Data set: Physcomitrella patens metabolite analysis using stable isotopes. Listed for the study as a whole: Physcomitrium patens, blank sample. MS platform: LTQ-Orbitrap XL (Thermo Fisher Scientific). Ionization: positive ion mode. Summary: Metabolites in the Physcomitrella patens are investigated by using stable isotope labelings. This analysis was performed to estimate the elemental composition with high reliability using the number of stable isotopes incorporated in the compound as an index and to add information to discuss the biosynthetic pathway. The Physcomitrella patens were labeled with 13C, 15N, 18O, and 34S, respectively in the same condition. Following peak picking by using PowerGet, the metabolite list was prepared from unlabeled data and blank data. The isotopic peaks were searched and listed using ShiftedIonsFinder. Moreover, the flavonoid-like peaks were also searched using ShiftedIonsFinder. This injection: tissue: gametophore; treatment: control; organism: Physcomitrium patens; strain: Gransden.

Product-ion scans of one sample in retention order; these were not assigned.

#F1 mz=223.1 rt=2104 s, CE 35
• 207.1 — 1000;
• 208.1 — 181;
• 209.0 — 93;
• 205.2 — 22;
• 210.1 — 20;
• 182.9 — 17

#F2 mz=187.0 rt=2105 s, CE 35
• 146.0 — 1000;
• 115.0 — 309;
• 125.1 — 249;
• 143.0 — 241;
• 97.0 — 155;
• 128.9 — 90;
• 164.0 — 76;
• 142.2 — 28;
• 88.2 — 21;
• 138.1 — 18

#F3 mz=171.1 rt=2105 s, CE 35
• 89.2 — 1000;
• 72.2 — 142;
• 153.1 — 54;
• 150.1 — 37;
• 130.0 — 26;
• 143.1 — 15;
• 57.3 — 15;
• 101.2 — 15;
• 129.0 — 14;
• 162.0 — 11

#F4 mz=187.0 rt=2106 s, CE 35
• 146.0 — 1000;
• 115.0 — 280;
• 125.0 — 232;
• 143.0 — 199;
• 97.1 — 168;
• 129.0 — 81;
• 163.9 — 66;
• 147.1 — 45;
• 176.3 — 41;
• 142.0 — 32

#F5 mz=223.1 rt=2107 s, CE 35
• 207.0 — 1000;
• 209.1 — 92

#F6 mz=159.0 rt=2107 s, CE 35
• 97.0 — 1000;
• 115.1 — 178;
• 128.9 — 81;
• 118.1 — 56;
• 101.0 — 33;
• 138.0 — 20;
• 117.1 — 19

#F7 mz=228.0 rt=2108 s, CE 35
• 187.1 — 1000;
• 193.2 — 131;
• 211.3 — 97;
• 210.2 — 81;
• 175.3 — 75;
• 207.2 — 24;
• 209.2 — 23;
• 135.2 — 11

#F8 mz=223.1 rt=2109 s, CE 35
• 207.1 — 1000;
• 208.1 — 171;
• 209.1 — 70;
• 205.1 — 22;
• 210.1 — 20;
• 182.9 — 19

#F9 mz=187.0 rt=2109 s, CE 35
• 146.0 — 1000;
• 115.0 — 306;
• 125.0 — 253;
• 142.9 — 242;
• 97.0 — 159;
• 129.1 — 96;
• 163.9 — 85;
• 88.0 — 15;
• 138.1 — 15;
• 136.0 — 14

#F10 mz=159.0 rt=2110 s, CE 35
• 97.0 — 1000;
• 115.1 — 167;
• 129.1 — 72;
• 118.0 — 60;
• 117.0 — 35;
• 101.0 — 27;
• 114.3 — 25;
• 131.1 — 21;
• 138.0 — 20;
• 141.2 — 17

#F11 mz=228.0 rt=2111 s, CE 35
• 187.0 — 1000;
• 193.2 — 634;
• 211.1 — 463;
• 175.2 — 400;
• 210.2 — 292;
• 209.2 — 105;
• 95.2 — 47;
• 151.1 — 37;
• 97.3 — 35;
• 109.2 — 31

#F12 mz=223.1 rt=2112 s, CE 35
• 207.1 — 1000;
• 208.1 — 198;
• 209.1 — 83;
• 182.9 — 20;
• 205.2 — 17;
• 210.1 — 16

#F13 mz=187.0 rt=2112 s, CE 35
• 146.0 — 1000;
• 115.0 — 264;
• 142.9 — 217;
• 125.0 — 216;
• 97.1 — 145;
• 129.0 — 85;
• 164.0 — 74;
• 88.1 — 24;
• 138.1 — 20;
• 169.1 — 18

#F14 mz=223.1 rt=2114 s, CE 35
• 207.1 — 1000;
• 208.1 — 190;
• 209.0 — 89;
• 183.1 — 16;
• 210.0 — 15;
• 205.3 — 14

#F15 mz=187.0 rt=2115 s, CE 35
• 146.0 — 1000;
• 115.0 — 291;
• 125.1 — 270;
• 143.0 — 203;
• 97.0 — 154;
• 129.0 — 93;
• 163.9 — 86;
• 142.4 — 48;
• 88.3 — 26;
• 186.7 — 18

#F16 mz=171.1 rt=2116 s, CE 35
• 89.2 — 1000;
• 72.2 — 163;
• 153.0 — 47;
• 150.2 — 28;
• 130.0 — 27;
• 111.1 — 22;
• 73.2 — 17;
• 143.0 — 14

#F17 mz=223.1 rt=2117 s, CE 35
• 207.1 — 1000;
• 208.2 — 193;
• 209.0 — 77;
• 182.9 — 21;
• 210.1 — 17;
• 205.2 — 15

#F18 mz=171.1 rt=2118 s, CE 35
• 89.1 — 1000;
• 72.2 — 143;
• 153.1 — 62;
• 130.1 — 30;
• 143.0 — 15;
• 111.2 — 15;
• 150.4 — 14;
• 156.2 — 14;
• 73.2 — 13;
• 162.3 — 11

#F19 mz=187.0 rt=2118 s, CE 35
• 146.0 — 1000;
• 115.0 — 277;
• 125.1 — 221;
• 143.1 — 215;
• 97.1 — 177;
• 129.0 — 76;
• 163.9 — 65;
• 142.2 — 29;
• 88.2 — 26;
• 169.2 — 24

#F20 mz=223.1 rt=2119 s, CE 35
• 207.1 — 1000;
• 208.1 — 193;
• 209.1 — 70;
• 210.0 — 17;
• 183.0 — 16;
• 205.2 — 12

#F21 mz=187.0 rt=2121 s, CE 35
• 146.0 — 1000;
• 115.0 — 263;
• 142.9 — 262;
• 125.0 — 219;
• 97.0 — 162;
• 129.0 — 90;
• 163.9 — 59;
• 88.2 — 30;
• 169.2 — 26;
• 159.1 — 21

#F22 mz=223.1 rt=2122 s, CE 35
• 207.1 — 1000;
• 209.0 — 87

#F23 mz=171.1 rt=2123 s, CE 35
• 89.1 — 1000;
• 72.2 — 184;
• 153.0 — 59;
• 130.0 — 35;
• 111.2 — 14;
• 73.2 — 11;
• 156.0 — 11;
• 129.3 — 11

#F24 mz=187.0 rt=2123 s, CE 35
• 145.9 — 1000;
• 115.1 — 288;
• 125.0 — 235;
• 143.1 — 218;
• 97.0 — 157;
• 163.9 — 76;
• 129.0 — 73;
• 88.2 — 40;
• 169.3 — 27;
• 142.1 — 25

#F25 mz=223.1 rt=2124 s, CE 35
• 207.1 — 1000;
• 209.0 — 97

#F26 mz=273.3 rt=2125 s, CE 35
• 228.2 — 1000;
• 255.2 — 101;
• 215.2 — 30;
• 241.4 — 29;
• 231.0 — 16;
• 187.2 — 11;
• 213.2 — 11;
• 173.3 — 11;
• 264.3 — 11

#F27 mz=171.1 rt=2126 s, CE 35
• 89.1 — 1000;
• 72.1 — 171;
• 153.1 — 58;
• 130.1 — 20;
• 135.1 — 18;
• 128.9 — 18;
• 150.1 — 17;
• 143.2 — 16;
• 111.1 — 13;
• 156.3 — 12

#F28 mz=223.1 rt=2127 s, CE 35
• 207.1 — 1000;
• 209.1 — 89

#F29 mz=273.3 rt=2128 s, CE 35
• 228.2 — 1000;
• 255.1 — 85;
• 187.1 — 39;
• 215.3 — 32;
• 241.2 — 23;
• 227.1 — 17;
• 231.2 — 17;
• 217.2 — 12;
• 197.3 — 12;
• 189.1 — 10

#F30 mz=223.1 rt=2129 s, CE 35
• 207.1 — 1000;
• 209.0 — 77

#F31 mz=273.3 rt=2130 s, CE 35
• 228.2 — 1000;
• 255.3 — 101;
• 215.2 — 60;
• 187.2 — 33;
• 213.2 — 30;
• 231.2 — 28;
• 241.3 — 20;
• 189.2 — 14;
• 145.1 — 14;
• 217.2 — 11

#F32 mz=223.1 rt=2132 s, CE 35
• 207.1 — 1000;
• 209.1 — 79

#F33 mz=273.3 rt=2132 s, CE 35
• 228.2 — 1000;
• 255.1 — 85;
• 215.2 — 39;
• 187.2 — 34;
• 213.3 — 25;
• 241.2 — 23;
• 231.2 — 21;
• 145.2 — 16;
• 203.2 — 11;
• 245.2 — 11

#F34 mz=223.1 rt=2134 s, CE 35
• 207.1 — 1000;
• 208.1 — 210;
• 209.1 — 75;
• 210.1 — 17;
• 183.0 — 11

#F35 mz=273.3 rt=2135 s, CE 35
• 228.1 — 1000;
• 255.1 — 106;
• 215.2 — 26;
• 231.2 — 26;
• 241.3 — 25;
• 252.5 — 21;
• 189.2 — 13;
• 187.2 — 13;
• 237.3 — 12;
• 213.3 — 12

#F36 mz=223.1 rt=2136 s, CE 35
• 207.1 — 1000;
• 208.1 — 146;
• 209.1 — 69;
• 210.1 — 13

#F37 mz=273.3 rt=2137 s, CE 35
• 228.2 — 1000;
• 255.3 — 102;
• 241.3 — 45;
• 215.2 — 32;
• 187.2 — 16;
• 231.2 — 14;
• 254.7 — 14;
• 145.5 — 12;
• 173.2 — 11

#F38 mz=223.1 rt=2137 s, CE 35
• 208.1 — 1000;
• 207.1 — 253;
• 210.1 — 82;
• 209.1 — 26;
• 183.0 — 26

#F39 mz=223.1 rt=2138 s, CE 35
• 207.1 — 1000;
• 208.1 — 198;
• 209.1 — 75;
• 210.1 — 19

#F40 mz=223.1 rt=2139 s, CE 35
• 208.1 — 1000;
• 207.1 — 324;
• 210.0 — 74;
• 209.1 — 31;
• 183.0 — 19

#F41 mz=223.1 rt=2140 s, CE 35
• 209.1 — 1000;
• 208.2 — 90;
• 211.0 — 80;
• 207.2 — 22;
• 210.4 — 19

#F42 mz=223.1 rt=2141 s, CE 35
• 207.1 — 1000;
• 208.1 — 202;
• 209.1 — 92;
• 210.1 — 19

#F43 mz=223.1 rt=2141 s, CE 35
• 208.1 — 1000;
• 207.1 — 182;
• 210.0 — 76;
• 209.2 — 28;
• 183.0 — 20

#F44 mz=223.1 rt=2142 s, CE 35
• 209.1 — 1000;
• 211.0 — 80;
• 208.1 — 48;
• 207.1 — 23;
• 210.3 — 15

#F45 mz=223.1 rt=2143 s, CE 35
• 207.1 — 1000;
• 208.1 — 187;
• 209.1 — 78;
• 210.0 — 17

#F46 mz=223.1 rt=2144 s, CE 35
• 208.1 — 1000;
• 207.1 — 284;
• 210.1 — 86;
• 182.9 — 35;
• 209.1 — 27

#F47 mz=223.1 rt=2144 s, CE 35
• 209.1 — 1000;
• 208.2 — 89;
• 211.0 — 83;
• 207.3 — 24;
• 210.1 — 11

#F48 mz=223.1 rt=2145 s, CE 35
• 207.1 — 1000;
• 208.1 — 193;
• 209.1 — 94;
• 210.0 — 20

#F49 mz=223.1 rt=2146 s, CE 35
• 208.1 — 1000;
• 207.0 — 112;
• 210.1 — 83;
• 183.1 — 33;
• 209.1 — 12

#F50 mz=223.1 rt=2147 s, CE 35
• 209.0 — 1000;
• 211.1 — 85;
• 207.2 — 29;
• 184.0 — 12

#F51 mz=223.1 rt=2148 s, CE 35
• 207.1 — 1000;
• 208.1 — 197;
• 209.1 — 71;
• 210.0 — 16;
• 183.0 — 13

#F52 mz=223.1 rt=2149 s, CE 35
• 208.1 — 1000;
• 207.2 — 99;
• 210.1 — 79;
• 182.9 — 48;
• 209.1 — 13;
• 194.0 — 10

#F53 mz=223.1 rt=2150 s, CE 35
• 207.1 — 1000;
• 208.0 — 185;
• 209.0 — 90;
• 210.1 — 15;
• 205.2 — 11;
• 183.1 — 11

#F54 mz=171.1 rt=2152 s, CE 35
• 89.1 — 1000;
• 72.2 — 175;
• 153.2 — 54;
• 130.1 — 27;
• 73.2 — 18;
• 135.1 — 15;
• 113.2 — 13;
• 150.1 — 12;
• 129.1 — 10

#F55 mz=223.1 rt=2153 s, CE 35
• 207.1 — 1000;
• 208.1 — 180;
• 209.0 — 88;
• 183.0 — 21;
• 210.1 — 18;
• 205.3 — 16;
• 193.0 — 10

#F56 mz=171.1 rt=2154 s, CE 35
• 89.1 — 1000;
• 72.2 — 147;
• 153.2 — 42;
• 130.1 — 39;
• 150.6 — 20;
• 143.1 — 19;
• 129.4 — 18;
• 73.2 — 12;
• 156.3 — 11;
• 137.5 — 11

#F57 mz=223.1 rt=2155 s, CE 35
• 207.1 — 1000;
• 208.1 — 202;
• 209.0 — 73;
• 183.0 — 27;
• 205.2 — 18;
• 210.0 — 16

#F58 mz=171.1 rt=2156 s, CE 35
• 89.2 — 1000;
• 72.2 — 160;
• 153.1 — 76;
• 130.0 — 44;
• 73.1 — 21;
• 143.1 — 18;
• 135.2 — 16;
• 57.2 — 15;
• 150.2 — 15;
• 162.2 — 12

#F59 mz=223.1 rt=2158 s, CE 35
• 207.0 — 1000;
• 209.1 — 85

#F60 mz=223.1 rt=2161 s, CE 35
• 207.1 — 1000;
• 209.0 — 89;
• 205.0 — 11
